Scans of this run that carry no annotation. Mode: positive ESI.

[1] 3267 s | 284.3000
214.1766 / 4%; 228.1777 / 4%; 248.2851 / 12%; 256.3083 / 6%; 266.2730 / 20%; 267.2052 / 100%

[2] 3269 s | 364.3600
100.0585 / 15%; 165.1575 / 5%; 235.2397 / 4%; 319.3594 / 12%; 329.3357 / 18%; 346.3391 / 8%; 347.3459 / 100%

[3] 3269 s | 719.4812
184.0753 / 100%; 185.0794 / 10%

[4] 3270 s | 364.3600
100.1169 / 16%; 319.3090 / 13%; 329.3217 / 18%; 346.3134 / 8%; 347.3435 / 100%

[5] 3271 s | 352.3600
86.0942 / 5%; 95.1172 / 7%; 109.1142 / 5%; 123.1203 / 12%; 137.1488 / 6%; 142.1754 / 26%; 149.1515 / 5%; 151.1660 / 9%; 153.0135 / 7%; 156.0747 / 6%; 170.2216 / 9%; 179.2325 / 8%; 180.8864 / 5%; 198.2041 / 7%; 212.2021 / 12%; 240.3055 / 11%; 249.2203 / 7%; 280.2917 / 5%; 282.2257 / 14%; 295.2614 / 4%; 296.1924 / 9%; 310.3672 / 4%; 315.3763 / 18%; 316.2863 / 5%; 317.3394 / 42%; 333.3376 / 31%; 334.3854 / 56%; 335.3539 / 100%

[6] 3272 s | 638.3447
393.0899 / 10%; 394.0922 / 6%; 525.1860 / 4%; 526.1893 / 30%; 581.2494 / 10%; 582.2519 / 100%

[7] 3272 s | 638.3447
581.3985 / 15%; 582.3340 / 93%; 583.1411 / 5%; 621.3809 / 100%

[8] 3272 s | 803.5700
176.9493 / 4%; 195.9684 / 5%; 219.1765 / 100%; 220.1800 / 69%; 221.1838 / 13%; 248.9622 / 5%; 292.3002 / 4%; 304.3668 / 4%; 313.1022 / 4%; 338.2076 / 4%; 400.3139 / 4%; 487.2840 / 5%; 591.7000 / 4%; 636.8926 / 4%; 659.6731 / 4%; 729.9960 / 4%; 793.4858 / 4%

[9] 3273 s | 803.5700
203.2211 / 6%; 204.1562 / 5%; 219.1815 / 100%; 220.1793 / 76%; 221.2104 / 16%; 561.5542 / 5%; 729.6841 / 6%; 730.6156 / 12%; 785.6039 / 15%; 786.5459 / 41%

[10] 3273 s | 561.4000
95.0864 / 9%; 97.1024 / 6%; 109.1023 / 5%; 121.1025 / 7%; 123.1177 / 4%; 135.1183 / 5%; 263.2398 / 4%; 401.3798 / 6%; 415.3981 / 5%; 417.3982 / 8%; 418.4026 / 19%; 431.4115 / 7%; 432.4187 / 12%; 509.4707 / 11%; 526.4994 / 50%; 527.4832 / 53%; 544.5082 / 100%

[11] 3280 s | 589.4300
532.4570 / 17%; 533.4232 / 100%; 571.5489 / 5%

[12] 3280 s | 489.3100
93.0708 / 5%; 95.0864 / 9%; 105.0702 / 5%; 109.1018 / 10%; 116.9680 / 5%; 121.1024 / 8%; 123.1181 / 8%; 135.1187 / 7%; 150.0965 / 5%; 195.0387 / 6%; 204.8166 / 4%; 226.2224 / 5%; 271.0372 / 4%; 319.1186 / 5%; 320.1156 / 16%; 321.1194 / 21%; 375.1765 / 11%; 376.1795 / 67%; 377.1820 / 100%; 389.3823 / 16%; 395.7032 / 4%; 417.3764 / 28%; 419.0041 / 7%; 433.2535 / 43%; 436.0172 / 4%; 449.2130 / 5%; 471.4230 / 11%

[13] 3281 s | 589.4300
532.4361 / 16%; 533.3601 / 100%; 571.5446 / 6%

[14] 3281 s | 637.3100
393.0906 / 6%; 525.1857 / 18%; 581.2493 / 100%; 637.3112 / 39%

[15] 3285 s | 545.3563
159.9867 / 4%; 226.9991 / 4%; 271.2526 / 4%; 349.1390 / 6%; 367.1494 / 4%; 483.4674 / 4%; 489.2970 / 100%; 495.7115 / 6%; 510.4894 / 6%; 528.4932 / 9%

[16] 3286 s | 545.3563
388.3644 / 20%; 444.4140 / 5%; 473.5057 / 9%; 489.3203 / 100%; 509.5689 / 6%; 510.5471 / 7%; 526.6050 / 12%; 527.5266 / 51%; 528.4520 / 32%

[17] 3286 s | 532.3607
319.1124 / 13%; 375.1757 / 100%; 431.2386 / 34%; 487.3015 / 5%

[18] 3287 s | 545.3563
327.3572 / 6%; 388.4154 / 18%; 473.4878 / 8%; 485.1207 / 6%; 489.3641 / 100%; 510.6564 / 10%; 526.5809 / 10%; 527.5782 / 54%; 528.5050 / 18%

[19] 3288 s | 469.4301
92.0564 / 10%; 109.1188 / 13%; 136.8444 / 11%; 189.7958 / 11%; 193.8977 / 10%; 194.2264 / 11%; 200.0566 / 11%; 234.2500 / 12%; 239.0493 / 32%; 258.0098 / 16%; 329.1754 / 72%; 375.1575 / 20%; 402.1365 / 12%; 405.4426 / 12%; 413.0590 / 100%; 419.9154 / 12%; 463.9633 / 11%

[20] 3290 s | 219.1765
123.1637 / 23%; 141.0627 / 100%; 149.1683 / 14%; 177.1703 / 21%; 191.1153 / 30%; 201.1318 / 18%; 203.1891 / 69%; 204.1879 / 6%

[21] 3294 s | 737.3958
184.1047 / 10%; 185.0812 / 5%; 195.0035 / 7%; 313.1803 / 5%; 379.2172 / 6%; 385.3691 / 7%; 411.4561 / 5%; 425.3642 / 10%; 445.4374 / 6%; 493.9449 / 7%; 510.5533 / 5%; 513.1970 / 11%; 563.4302 / 6%; 596.6237 / 8%; 621.5105 / 8%; 624.3685 / 5%; 627.4633 / 5%; 639.7273 / 11%; 664.6486 / 9%; 677.6289 / 16%; 678.3000 / 7%; 681.3586 / 100%; 682.4612 / 7%; 693.9122 / 8%; 715.6219 / 7%; 718.5665 / 13%; 719.7004 / 37%; 720.7411 / 8%

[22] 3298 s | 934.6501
527.3954 / 9%; 639.4738 / 4%; 675.5103 / 6%; 693.3613 / 30%; 731.4951 / 30%; 748.1423 / 5%; 749.4548 / 100%; 787.6204 / 14%; 805.4806 / 17%; 843.6681 / 9%; 861.4515 / 6%; 899.6136 / 10%

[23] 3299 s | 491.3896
401.4213 / 10%; 407.4132 / 5%; 419.3754 / 29%; 434.2072 / 5%; 435.2773 / 13%; 436.1434 / 17%; 445.3048 / 6%; 446.3928 / 15%; 455.4777 / 8%; 463.5642 / 5%; 473.4216 / 100%; 474.4541 / 12%

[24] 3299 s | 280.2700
95.0867 / 5%; 97.1023 / 3%; 109.1025 / 6%; 114.0927 / 4%; 121.1025 / 3%; 123.1183 / 5%; 128.1085 / 5%; 133.1026 / 3%; 135.1183 / 4%; 137.1340 / 3%; 142.1243 / 4%; 147.1184 / 3%; 149.1342 / 4%; 151.1499 / 4%; 156.1401 / 3%; 161.1344 / 3%; 163.1501 / 4%; 165.1657 / 5%; 170.1558 / 3%; 175.1500 / 3%; 179.1815 / 4%; 184.1715 / 4%; 198.1875 / 3%; 221.2292 / 2%; 245.2293 / 33%; 263.2399 / 55%; 280.2668 / 100%

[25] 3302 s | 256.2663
69.0790 / 20%; 85.0933 / 10%; 88.1016 / 33%; 97.0201 / 8%; 100.0140 / 11%; 125.1226 / 25%; 130.1707 / 22%; 135.0086 / 17%; 158.1317 / 10%; 169.1723 / 12%; 180.0098 / 17%; 186.2264 / 29%; 188.1005 / 11%; 195.1133 / 15%; 196.1767 / 61%; 206.2085 / 7%; 210.2431 / 11%; 224.1329 / 13%; 229.1998 / 16%; 238.1705 / 100%; 239.1324 / 49%

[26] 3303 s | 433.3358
149.0248 / 100%; 245.0011 / 6%; 377.0941 / 5%

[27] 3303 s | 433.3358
85.1167 / 49%; 127.1131 / 68%; 141.1228 / 69%; 149.0844 / 13%; 275.1254 / 97%; 289.1374 / 100%; 293.2579 / 26%; 307.3181 / 23%; 321.0757 / 4%; 377.1994 / 18%; 415.4358 / 11%

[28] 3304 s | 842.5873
91.9208 / 12%; 121.9207 / 11%; 125.9535 / 11%; 138.8279 / 10%; 143.8114 / 12%; 176.1633 / 11%; 184.0755 / 46%; 219.1747 / 26%; 310.1851 / 12%; 406.2010 / 40%; 427.6963 / 11%; 437.0282 / 12%; 525.2521 / 13%; 624.3723 / 100%; 625.3713 / 17%; 702.2256 / 11%; 834.8614 / 14%

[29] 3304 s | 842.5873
183.9993 / 7%; 354.3890 / 5%; 360.2114 / 4%; 362.2776 / 4%; 406.1657 / 17%; 624.3341 / 100%; 625.4592 / 35%; 655.5884 / 5%; 680.7518 / 4%; 747.2197 / 6%; 778.7356 / 5%; 782.9283 / 4%; 786.4624 / 15%; 787.4860 / 14%; 796.9089 / 4%; 797.6007 / 4%; 807.6333 / 11%; 824.3977 / 21%; 825.4659 / 10%

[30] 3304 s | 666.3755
147.1183 / 6%; 215.1452 / 6%; 223.0542 / 23%; 271.2083 / 14%; 279.1172 / 27%; 335.1803 / 8%; 377.0955 / 6%; 433.1584 / 33%; 453.1275 / 26%; 509.1903 / 55%; 565.2527 / 6%; 621.3164 / 100%

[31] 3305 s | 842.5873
219.2224 / 7%; 354.3938 / 7%; 355.4364 / 6%; 356.3018 / 8%; 406.2217 / 15%; 531.3750 / 4%; 578.4102 / 5%; 623.6127 / 5%; 624.4498 / 100%; 625.3944 / 38%; 735.7434 / 5%; 782.3719 / 8%; 786.6060 / 11%; 787.4025 / 26%; 796.6628 / 5%; 806.7690 / 4%; 807.7676 / 12%; 823.8677 / 5%; 824.5217 / 12%; 825.5394 / 16%

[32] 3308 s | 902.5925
311.3464 / 26%; 383.3433 / 13%; 414.2362 / 15%; 470.5151 / 21%; 550.2136 / 13%; 592.3932 / 42%; 595.4066 / 11%; 603.6835 / 90%; 607.6072 / 13%; 621.5106 / 11%; 622.3885 / 13%; 629.7344 / 16%; 630.3658 / 12%; 648.3927 / 18%; 683.5612 / 18%; 684.7777 / 12%; 728.5504 / 12%; 752.9871 / 29%; 770.7329 / 32%; 830.5940 / 13%; 844.7651 / 15%; 846.6801 / 44%; 857.4701 / 49%; 866.5647 / 11%; 870.0045 / 13%; 870.7079 / 28%; 884.8073 / 100%; 885.7717 / 67%

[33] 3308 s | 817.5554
163.1131 / 11%; 184.0754 / 17%; 195.0374 / 5%; 219.1766 / 100%; 336.1960 / 8%

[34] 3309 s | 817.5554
219.1483 / 59%; 526.4415 / 5%; 576.2667 / 45%; 632.4044 / 100%; 687.6117 / 4%; 688.5278 / 57%; 744.4197 / 31%; 761.5795 / 5%; 772.6324 / 22%; 782.6652 / 7%; 799.7454 / 6%; 800.5946 / 8%

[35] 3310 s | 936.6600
471.3434 / 5%; 529.4512 / 7%; 638.3097 / 4%; 663.7133 / 7%; 677.1420 / 6%; 693.4423 / 6%; 694.6868 / 21%; 695.5618 / 14%; 732.5389 / 16%; 733.5677 / 43%; 750.4429 / 73%; 751.4731 / 100%; 788.7430 / 7%; 789.5896 / 15%; 806.4042 / 10%; 807.4945 / 23%; 844.6061 / 5%; 845.6052 / 7%; 863.5741 / 4%; 880.6274 / 13%; 881.6429 / 5%; 901.7906 / 10%; 918.7490 / 14%; 919.7405 / 14%

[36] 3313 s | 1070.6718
459.5262 / 6%; 523.2725 / 6%; 579.3892 / 16%; 646.5621 / 6%; 656.5931 / 16%; 715.6095 / 8%; 730.6356 / 6%; 732.7202 / 5%; 733.7013 / 5%; 735.3199 / 7%; 766.3976 / 6%; 786.2611 / 10%; 810.7836 / 10%; 823.7128 / 5%; 829.4724 / 11%; 852.8014 / 5%; 854.7626 / 13%; 957.4230 / 9%; 958.7233 / 10%; 979.9144 / 5%; 1013.7722 / 21%; 1014.7449 / 100%; 1032.8612 / 12%; 1035.0182 / 7%; 1036.0837 / 10%; 1039.2155 / 6%; 1052.8649 / 31%; 1053.7299 / 5%

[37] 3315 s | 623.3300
147.1184 / 3%; 148.1217 / 2%; 190.1693 / 1%; 244.9996 / 3%; 295.1127 / 1%; 296.1146 / 1%; 321.0300 / 1%; 377.0951 / 3%; 378.0977 / 2%; 433.1587 / 14%; 434.1614 / 24%; 435.1641 / 11%; 623.3223 / 100%

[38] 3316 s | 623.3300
361.1293 / 17%; 416.2685 / 5%; 417.2068 / 100%; 433.2047 / 15%; 434.2232 / 27%; 435.1823 / 6%; 510.2830 / 10%; 511.2719 / 11%; 566.3649 / 15%; 567.3443 / 34%

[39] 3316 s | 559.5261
93.0710 / 12%; 95.0866 / 32%; 97.1023 / 14%; 107.0867 / 14%; 109.1023 / 28%; 119.0868 / 26%; 121.1025 / 19%; 123.1181 / 16%; 133.1026 / 21%; 135.1182 / 21%; 145.1027 / 13%; 147.1185 / 14%; 149.1340 / 18%; 159.1184 / 17%; 161.1343 / 16%; 163.1497 / 14%; 175.1499 / 15%; 203.1817 / 11%; 261.2241 / 13%; 399.3654 / 16%; 402.3763 / 11%; 413.3820 / 23%; 416.3929 / 42%; 430.4089 / 45%; 507.4614 / 26%; 524.4888 / 57%; 525.4722 / 100%; 542.4989 / 98%

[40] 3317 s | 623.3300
361.0999 / 15%; 416.3119 / 5%; 417.1576 / 100%; 433.1621 / 18%; 434.1582 / 28%; 435.1550 / 6%; 510.2186 / 10%; 511.1888 / 11%; 566.3381 / 16%; 567.2729 / 27%; 623.3214 / 34%

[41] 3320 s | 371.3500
129.0663 / 14%; 132.9889 / 12%; 147.0301 / 20%; 194.9647 / 20%; 203.0811 / 4%; 231.1847 / 10%; 241.1526 / 17%; 245.1121 / 12%; 255.2197 / 4%; 259.1725 / 56%; 268.9641 / 5%; 273.2086 / 15%; 287.1716 / 7%; 295.0570 / 16%; 299.2983 / 4%; 310.9544 / 11%; 329.0156 / 100%; 330.0255 / 4%; 353.2068 / 65%; 354.0919 / 7%; 355.0352 / 53%

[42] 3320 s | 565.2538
159.0824 / 6%; 215.1450 / 18%; 219.1764 / 33%; 220.1797 / 27%; 223.0541 / 22%; 260.1672 / 4%; 261.1709 / 9%; 271.2086 / 29%; 279.1169 / 29%; 281.2983 / 27%; 282.2820 / 100%; 299.3086 / 61%; 309.3291 / 29%; 310.3134 / 100%; 327.3402 / 51%; 335.1804 / 13%; 346.1811 / 5%; 347.1815 / 8%; 377.0946 / 13%; 453.1270 / 22%; 509.1902 / 47%; 565.2530 / 45%

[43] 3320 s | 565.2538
271.1483 / 10%; 279.1293 / 6%; 281.2559 / 30%; 282.2224 / 7%; 299.2740 / 10%; 309.3250 / 34%; 310.3027 / 7%; 327.3685 / 11%; 335.2123 / 14%; 346.1573 / 15%; 347.1700 / 20%; 453.1214 / 7%; 492.4247 / 4%; 493.4201 / 7%; 509.2032 / 100%; 547.5615 / 17%

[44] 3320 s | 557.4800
93.1191 / 5%; 109.1019 / 9%; 109.9072 / 6%; 121.1037 / 7%; 191.8343 / 6%; 193.9075 / 6%; 196.1499 / 6%; 241.0376 / 7%; 276.2336 / 13%; 278.2488 / 8%; 282.2841 / 7%; 305.0398 / 6%; 500.2446 / 7%; 501.2502 / 41%; 505.4445 / 14%; 516.4684 / 6%; 522.4726 / 25%; 523.4586 / 36%; 540.4839 / 100%

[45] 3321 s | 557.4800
276.3153 / 5%; 281.2914 / 5%; 414.4866 / 5%; 485.5410 / 13%; 494.5032 / 8%; 500.3455 / 11%; 501.3946 / 37%; 512.6104 / 12%; 522.5164 / 27%; 523.5896 / 13%; 539.4999 / 32%; 540.5424 / 100%

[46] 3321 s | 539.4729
95.0867 / 50%; 97.1024 / 36%; 107.0868 / 12%; 109.1025 / 45%; 111.0817 / 12%; 111.1181 / 18%; 121.1026 / 35%; 123.1183 / 30%; 125.0975 / 14%; 135.1183 / 33%; 137.1340 / 14%; 139.1132 / 20%; 149.1342 / 30%; 153.1292 / 18%; 163.1500 / 20%; 167.1450 / 14%; 177.1658 / 14%; 181.1605 / 12%; 282.2820 / 11%; 283.2856 / 14%; 331.3393 / 17%; 349.3502 / 29%; 359.3351 / 39%; 375.3299 / 17%; 377.3455 / 100%; 413.3668 / 44%; 449.4046 / 13%; 467.4145 / 20%

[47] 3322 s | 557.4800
276.2185 / 5%; 485.4139 / 7%; 494.5595 / 6%; 500.3377 / 6%; 501.3831 / 26%; 512.5771 / 11%; 521.8174 / 4%; 522.5295 / 19%; 523.4855 / 9%; 539.4988 / 25%; 540.5217 / 100%

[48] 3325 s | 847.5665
97.0659 / 8%; 205.1607 / 21%; 219.1765 / 100%; 334.1796 / 8%; 552.3487 / 14%; 770.5175 / 7%

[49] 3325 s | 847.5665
219.1519 / 13%; 524.3324 / 4%; 552.3684 / 68%; 770.5282 / 100%; 798.5438 / 7%; 812.6130 / 6%

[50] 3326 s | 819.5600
184.0362 / 7%; 219.2070 / 12%; 220.1378 / 17%; 221.2731 / 7%; 527.5132 / 5%; 555.5653 / 8%; 576.3294 / 18%; 577.2964 / 80%; 578.2950 / 100%; 602.3655 / 7%; 632.1776 / 6%; 633.3638 / 51%; 634.3631 / 63%; 661.4921 / 6%; 662.5580 / 5%; 689.3757 / 27%; 690.4458 / 72%; 745.4636 / 6%; 746.5293 / 18%; 759.8794 / 5%; 763.6616 / 10%; 773.9945 / 20%; 774.6581 / 75%; 776.4720 / 4%; 783.9559 / 6%; 784.6331 / 18%; 801.6868 / 21%; 802.6747 / 33%

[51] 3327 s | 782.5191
184.0754 / 11%; 219.1767 / 100%; 260.1674 / 44%; 303.1737 / 19%; 346.1801 / 18%

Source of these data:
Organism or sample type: Mus musculus
MS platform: LTQ Orbitrap Velos
Preparation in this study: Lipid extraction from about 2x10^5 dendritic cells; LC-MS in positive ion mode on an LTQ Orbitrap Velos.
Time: 0 h
Material: dendritic cells
Treatment: untreated
Method: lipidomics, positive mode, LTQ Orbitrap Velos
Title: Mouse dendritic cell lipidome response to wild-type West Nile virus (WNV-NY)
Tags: omics, proteomics, West Nile virus
